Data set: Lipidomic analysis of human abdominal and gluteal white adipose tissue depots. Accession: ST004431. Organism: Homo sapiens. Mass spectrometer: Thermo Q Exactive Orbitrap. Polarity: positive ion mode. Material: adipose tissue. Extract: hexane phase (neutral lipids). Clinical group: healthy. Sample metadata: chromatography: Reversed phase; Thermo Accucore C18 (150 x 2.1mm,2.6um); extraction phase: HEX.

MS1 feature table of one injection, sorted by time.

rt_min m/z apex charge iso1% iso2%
23.45 384.208 1.7e5 - - -
23.45 772.276 1.6e5 - - -
23.45 313.098 1.4e5 - - -
23.49 796.740 5.2e5 1 60 -
23.49 945.826 3.5e5 1 86 -
23.49 827.711 2.1e5 - - -
23.49 308.280 1.5e5 - - -
23.54 815.750 1.5e6 1 65 -
23.54 1102.998 8.3e5 - - -
23.54 631.567 6.0e5 - - -
23.54 793.764 4.5e5 - - -
23.54 1159.983 3.9e5 1 87 -
23.54 766.694 3.2e5 1 59 -
23.54 937.743 2.5e5 - - -
23.54 772.545 1.7e5 - - -
23.54 700.256 1.7e5 - - -
23.54 411.173 1.6e5 - - -
23.54 681.486 1.6e5 - - -
23.54 296.231 1.6e5 - - -
23.54 429.374 1.4e5 - - -
23.58 962.899 1.5e6 - - -
23.58 876.840 1.3e6 1 63 -
23.58 932.741 1.1e6 1 65 19
23.58 1156.032 1.1e6 - - -
23.58 1004.920 6.0e5 1 65 -
23.58 1022.795 5.7e5 1 63 -
23.58 933.020 4.8e5 1 70 -
23.58 1141.790 4.6e5 1 75 -
23.58 517.431 4.3e5 - - -
23.58 1131.759 2.5e5 - - -
23.58 710.596 1.4e5 - - -
23.58 469.394 1.4e5 - - -
23.62 633.583 1.4e6 1 44 -
23.62 995.784 7.9e5 - - -
23.62 1181.046 6.6e5 1 88 -
23.62 1073.793 6.6e5 1 65 -
23.62 933.996 6.3e5 - - -
23.62 1063.772 2.5e5 - - -
23.62 998.783 2.3e5 - - -
23.62 502.412 1.8e5 - - -
23.62 845.745 1.8e5 - - -
23.67 1129.013 1.5e6 1 88 -
23.67 604.540 5.2e5 - - -
23.67 834.757 3.3e5 - - -
23.67 819.730 3.2e5 - - -
23.67 618.350 3.2e5 - - -
23.67 1036.927 2.9e5 - - -
23.67 396.368 2.7e5 - - -
23.67 285.243 2.3e5 - - -
23.67 1185.998 2.2e5 - - -
23.67 764.642 1.8e5 - - -
23.67 810.756 1.7e5 - - -
23.67 376.270 1.3e5 - - -
23.67 433.333 1.3e5 - - -
23.71 893.797 1.5e6 1 51 -
23.71 977.852 8.8e5 - - -
23.71 921.827 8.3e5 - - -
23.71 824.809 6.3e5 1 48 -
23.71 1133.968 5.8e5 1 66 -
23.71 947.842 3.1e5 - - -
23.71 1076.980 2.9e5 1 73 -
23.71 1107.952 2.6e5 - - -
23.71 1032.826 1.8e5 - - -
23.71 851.712 1.6e5 - - -
23.71 439.383 1.4e5 - - -
23.71 644.496 1.2e5 - - -
23.76 998.912 1.1e6 1 72 -
23.76 966.887 5.0e5 1 80 -
23.76 584.527 4.0e5 - - -
23.76 464.360 3.3e5 - - -
23.76 268.213 1.6e5 - - -
23.76 270.215 1.5e5 - - -
23.80 1155.029 1.6e6 - - -
23.80 863.791 3.3e5 - - -
23.80 600.469 2.5e5 - - -
23.80 399.252 2.4e5 - - -
23.80 565.569 2.3e5 - - -
23.80 1132.758 2.2e5 - - -
23.80 1064.770 2.2e5 - - -
23.80 838.785 1.8e5 - - -
23.80 252.189 1.7e5 - - -
23.80 647.385 1.7e5 - - -
23.80 601.523 1.6e5 - - -
23.80 865.768 1.2e5 - - -
23.85 969.765 1.0e6 1 70 48
23.85 996.784 8.2e5 1 69 -
23.85 978.908 8.0e5 1 64 -
23.85 1115.770 7.4e5 1 71 -
23.85 1183.757 2.9e5 1 83 -
23.85 509.389 1.5e5 - - -
23.85 750.626 1.4e5 - - -
23.89 1047.782 9.5e5 1 78 22
23.89 906.998 6.4e5 - - -
23.89 1104.002 6.1e5 - - -
23.89 911.900 2.4e5 - - -
23.93 1037.753 3.5e5 1 59 -
23.93 1169.044 2.8e5 - - -
23.93 1106.745 2.6e5 - - -
23.93 483.410 2.2e5 - - -
23.93 488.360 1.5e5 - - -
23.98 867.781 9.4e5 1 62 -
23.98 370.296 2.0e5 - - -
23.98 364.343 1.3e5 - - -
24.07 591.573 9.6e5 1 56 -
24.07 526.433 5.0e5 - - -
24.07 818.726 4.7e5 - - -
24.07 967.812 3.8e5 1 66 -
24.07 873.829 3.7e5 1 83 -
24.07 825.813 2.8e5 - - -
24.11 612.558 9.4e5 - - -
24.11 880.908 7.8e5 1 49 -
24.11 924.807 5.4e5 - - -
24.11 1143.029 5.1e5 1 64 -
24.11 343.132 2.4e5 - - -
24.11 764.642 1.6e5 - - -
24.11 760.223 1.5e5 - - -
24.11 628.500 1.4e5 - - -
24.15 954.782 7.1e5 - - -
24.15 977.853 6.3e5 1 69 -
24.15 923.805 5.7e5 - - -
24.15 1021.766 3.1e5 - - -
24.15 943.748 3.0e5 1 72 -
24.15 952.891 2.9e5 - - -
24.15 930.889 2.5e5 - - -
24.15 904.759 2.3e5 - - -
24.15 1170.049 1.9e5 - - -
24.15 858.761 1.5e5 - - -
24.15 307.191 1.2e5 - - -
24.20 836.809 9.9e5 1 46 -
24.20 1007.843 6.2e5 1 67 34
24.20 544.459 4.8e5 - - -
24.20 365.107 1.6e5 - - -
24.24 1017.884 5.9e5 1 62 26
24.24 841.764 3.8e5 - - -
24.24 1040.999 2.9e5 1 102 -
24.24 702.866 2.7e5 - - -
24.24 549.415 1.6e5 - - -
24.29 565.556 8.2e5 - - -
24.29 947.842 6.9e5 1 68 -
24.29 847.813 5.2e5 1 60 -
24.29 915.780 3.1e5 1 70 -
24.29 313.367 1.6e5 - - -
24.29 553.416 1.3e5 - - -
24.33 968.903 9.1e5 1 76 -
24.33 941.796 7.7e5 1 65 -
24.33 1183.061 6.3e5 1 95 -
24.33 973.857 4.2e5 1 61 -
24.33 371.164 3.4e5 - - -
24.33 1067.014 1.9e5 - - -
24.33 311.258 1.6e5 - - -
24.33 298.348 1.6e5 - - -
24.33 537.538 1.5e5 - - -
24.37 897.789 1.1e6 - - -
24.37 1131.028 9.3e5 - - -
24.37 1135.983 4.4e5 1 67 -
24.37 1188.017 3.0e5 1 88 -
24.37 1133.037 2.6e5 - - -
24.37 376.270 1.5e5 - - -
24.42 878.857 5.3e5 1 62 -
24.42 994.923 1.3e5 - - -
24.46 613.561 4.3e5 - - -
24.46 680.482 2.9e5 - - -
24.51 1157.045 1.4e6 1 77 -
24.51 1162.001 6.5e5 1 82 36
24.51 1033.841 4.8e5 1 64 -
24.51 904.873 4.0e5 1 72 -
24.51 829.727 1.8e5 - - -
24.51 661.614 1.5e5 - - -
24.55 1105.013 4.4e5 1 64 -
24.55 300.291 3.0e5 - - -
24.55 1109.967 1.9e5 - - -
24.55 750.627 1.1e5 - - -
24.60 1005.885 5.5e5 1 69 -
24.60 425.136 1.9e5 - - -
24.60 898.737 1.8e5 - - -
24.60 1026.942 1.3e5 - - -
24.64 975.872 8.7e5 1 67 -
24.64 921.827 8.0e5 1 59 -
24.64 890.820 3.9e5 - - -
24.64 864.803 3.1e5 1 62 -
24.64 439.152 1.6e5 - - -
24.69 1132.032 6.6e5 - - -
24.69 639.577 2.9e5 - - -
24.69 852.842 1.9e5 - - -
24.69 255.160 1.2e5 - - -
24.73 293.197 1.6e5 - - -
24.73 738.662 1.3e5 - - -
24.73 377.327 1.1e5 - - -
24.78 1008.830 3.6e5 - - -
24.78 605.552 2.8e5 - - -
24.78 633.582 2.0e5 - - -
24.78 681.485 1.6e5 - - -
24.78 429.374 1.3e5 - - -
24.82 934.784 4.9e5 - - -
24.82 934.803 3.2e5 - - -
24.87 890.856 1.1e6 1 62 -
24.87 895.811 6.6e5 1 56 -
24.87 357.148 4.7e5 - - -
24.87 895.717 1.7e5 - - -
24.87 838.785 1.1e5 - - -
24.92 1171.059 2.4e5 1 99 -
24.92 946.877 2.3e5 - - -
24.92 358.202 1.3e5 - - -
24.92 488.360 1.2e5 - - -
24.96 1019.900 1.3e6 1 71 27
24.96 436.343 5.2e5 - - -
24.96 995.842 3.3e5 1 75 -
24.96 1185.078 2.9e5 1 71 -
24.96 1091.012 2.2e5 1 80 -
24.96 619.604 1.8e5 - - -
25.01 1069.029 4.1e5 1 71 -
25.01 1040.960 2.4e5 1 72 -
25.01 1190.032 1.5e5 - - -
25.05 877.729 3.3e5 - - -
25.05 852.716 2.2e5 - - -
25.05 719.856 1.3e5 - - -
25.05 709.827 1.3e5 - - -
25.05 587.548 1.2e5 - - -
25.05 862.751 1.0e5 - - -
25.10 929.797 1.1e6 1 67 -
25.10 607.568 2.6e5 - - -
25.10 558.511 1.3e5 - - -
25.10 270.215 1.0e5 - - -
25.14 922.882 9.7e5 1 63 21
25.14 970.919 8.9e5 1 68 -
25.14 1159.061 5.5e5 1 76 37
25.14 975.873 4.9e5 1 68 -
25.14 927.837 3.1e5 - - -
25.14 1164.016 3.0e5 1 88 -
25.14 1043.015 2.5e5 - - -
25.14 651.337 1.1e5 - - -
25.19 969.827 1.9e5 1 94 -
25.19 417.347 1.4e5 - - -
25.23 878.739 2.2e5 - - -
25.28 882.763 1.4e6 1 49 -
25.28 855.743 7.7e5 - - -
25.28 851.714 4.1e5 - - -
25.28 897.732 3.1e5 - - -
25.28 826.701 1.9e5 - - -
25.28 651.869 1.7e5 - - -
25.28 838.841 1.1e5 - - -
25.28 702.538 1.1e5 - - -
25.28 452.235 1.0e5 - - -
25.33 920.863 2.9e5 1 69 -
25.33 437.347 1.6e5 - - -
25.33 493.124 1.2e5 - - -
25.33 337.274 1.0e5 - - -
25.37 1009.859 1.1e6 1 63 32
25.37 1133.046 3.3e5 1 70 -
25.37 1017.959 3.2e5 - - -
25.37 1138.000 2.0e5 - - -
25.37 1028.959 1.5e5 1 83 -
25.42 977.890 1.4e6 1 62 24
25.42 932.904 2.9e5 1 74 -
25.42 770.853 1.9e5 - - -
25.42 998.949 1.6e5 - - -
25.42 888.767 1.1e5 - - -
25.42 777.815 9.6e4 - - -
25.42 684.805 9.6e4 - - -
25.51 383.205 1.4e6 1 20 -
25.51 866.857 5.2e5 1 56 -
25.51 871.811 3.8e5 1 65 -
25.56 385.179 1.4e5 - - -
25.56 252.051 9.7e4 - - -
25.56 641.468 8.9e4 - - -
25.60 983.843 8.0e5 1 70 32
25.69 929.838 1.9e5 - - -
25.69 626.846 1.4e5 - - -
25.69 769.713 1.1e5 - - -
25.74 923.843 1.8e5 - - -
25.74 919.892 1.6e5 - - -
25.74 442.371 1.2e5 - - -
25.78 1007.901 8.1e5 1 74 26
25.78 1042.977 2.9e5 - - -
25.78 516.393 1.1e5 - - -
25.78 424.204 1.0e5 - - -
25.78 924.753 9.9e4 - - -
25.78 513.421 8.9e4 - - -
25.83 951.874 1.4e6 1 66 23
25.87 261.078 9.5e4 - - -
25.87 300.218 8.6e4 - - -
25.92 896.722 1.2e5 - - -
25.92 429.845 8.7e4 - - -
25.96 1149.092 1.0e5 - - -
25.96 324.218 9.4e4 - - -
26.01 976.929 1.5e6 1 73 25
26.01 941.854 8.1e5 1 64 22
26.01 981.885 7.1e5 1 65 22
26.06 920.903 1.2e6 1 61 20
26.06 925.858 8.8e5 1 60 -
26.06 431.919 1.4e5 - - -
26.06 957.828 1.1e5 - - -
26.06 363.931 8.9e4 - - -
26.15 1037.891 2.2e5 - - -
26.15 507.861 8.4e4 - - -
26.15 627.541 8.1e4 - - -
26.15 271.190 8.0e4 - - -
26.19 1043.980 2.3e5 - - -
26.19 869.701 1.3e5 - - -
26.24 799.681 1.3e5 - - -
26.24 499.907 7.6e4 - - -
26.29 950.913 2.2e5 1 76 -
26.29 823.683 8.5e4 - - -
26.29 881.834 7.8e4 - - -
26.33 899.843 1.3e5 - - -
26.38 736.611 9.9e4 - - -
26.38 537.397 9.8e4 - - -
26.38 363.311 8.6e4 - - -
26.38 651.337 8.1e4 - - -
26.42 1011.875 2.4e5 1 75 -
26.42 275.201 9.7e4 - - -
26.42 719.857 8.6e4 - - -
26.47 324.218 8.2e4 - - -
26.51 335.222 7.8e4 - - -
26.56 1030.977 2.0e5 1 83 -
26.60 974.951 5.2e5 1 75 -
26.60 979.906 4.1e5 1 64 -
26.60 686.441 1.2e5 - - -
26.69 964.929 5.6e5 1 75 26
26.69 699.258 2.4e5 - - -
26.73 855.832 8.0e5 1 68 21
26.73 969.885 2.7e5 1 65 -
26.73 701.257 9.4e4 - - -
26.78 1004.961 3.8e5 1 79 -
26.78 685.205 2.4e5 - - -
26.78 626.238 1.8e5 - - -
26.78 1009.916 1.6e5 1 82 -
26.82 948.934 4.6e5 1 74 -
26.82 953.889 2.9e5 1 76 -
26.82 1151.108 1.8e5 1 92 -
26.82 868.851 1.4e5 - - -
26.82 552.199 1.1e5 - - -
26.82 698.595 1.1e5 - - -
26.82 351.254 8.8e4 - - -
26.87 1044.993 8.3e5 1 73 33
26.87 1049.948 2.8e5 1 86 -
26.87 565.569 1.9e5 - - -
26.87 665.463 1.1e5 - - -
26.87 593.600 8.9e4 - - -
26.87 446.349 8.0e4 - - -
26.91 273.186 2.7e5 - - -
26.91 625.239 2.6e5 - - -
26.91 612.184 1.4e5 - - -
26.91 263.082 1.1e5 - - -
26.91 531.410 1.0e5 - - -
26.91 861.777 1.0e5 - - -
26.91 550.219 9.5e4 - - -
26.91 886.792 9.2e4 - - -
26.91 453.399 9.1e4 - - -
26.95 670.564 1.1e5 - - -
27.00 512.417 3.6e5 - - -
27.00 313.098 1.9e5 - - -
27.00 281.212 1.0e5 - - -
27.00 464.375 8.7e4 - - -
27.04 1018.977 1.0e6 1 74 25
27.04 1023.932 3.8e5 1 76 -
27.04 325.293 2.6e5 - - -
27.09 853.728 9.0e5 1 58 -
27.09 647.461 2.4e5 1 48 -
27.09 312.327 1.7e5 - - -
27.09 686.204 1.6e5 - - -
27.09 469.394 1.2e5 - - -
27.09 328.358 1.2e5 - - -
27.09 867.744 1.2e5 - - -
27.09 335.222 1.0e5 - - -
27.09 557.447 9.0e4 - - -
27.13 251.186 9.3e5 - - -
27.13 369.126 9.1e5 - - -
27.13 663.456 8.6e5 - - -
27.13 698.257 4.1e5 - - -
27.13 827.712 4.1e5 1 59 -
27.13 284.962 3.7e5 - - -
27.13 654.334 2.7e5 - - -
27.13 1059.007 2.2e5 - - -
27.13 903.747 1.8e5 - - -
27.13 425.366 1.3e5 - - -
27.13 772.276 1.3e5 1 72 -
27.13 836.735 1.0e5 - - -
27.13 282.280 1.0e5 - - -
27.13 497.426 9.0e4 - - -
27.18 329.006 1.6e6 - - -
27.18 446.276 1.4e6 - - -
27.18 879.744 1.3e6 - - -
27.18 371.317 1.2e6 1 25 -
27.18 419.317 8.2e5 1 29 -
27.18 905.761 6.2e5 - - -
27.18 624.238 4.3e5 - - -
27.18 856.747 4.0e5 - - -
27.18 610.186 3.5e5 1 59 -
27.18 684.205 3.5e5 - - -
27.18 286.959 3.5e5 - - -
27.18 825.697 3.1e5 - - -
27.18 637.307 2.6e5 - - -
27.18 674.413 1.9e5 - - -
27.18 257.191 1.8e5 - - -
27.18 315.254 1.5e5 - - -
27.18 289.275 1.4e5 - - -
27.18 459.304 1.4e5 - - -
27.18 301.901 1.2e5 - - -
27.18 924.802 1.2e5 - - -
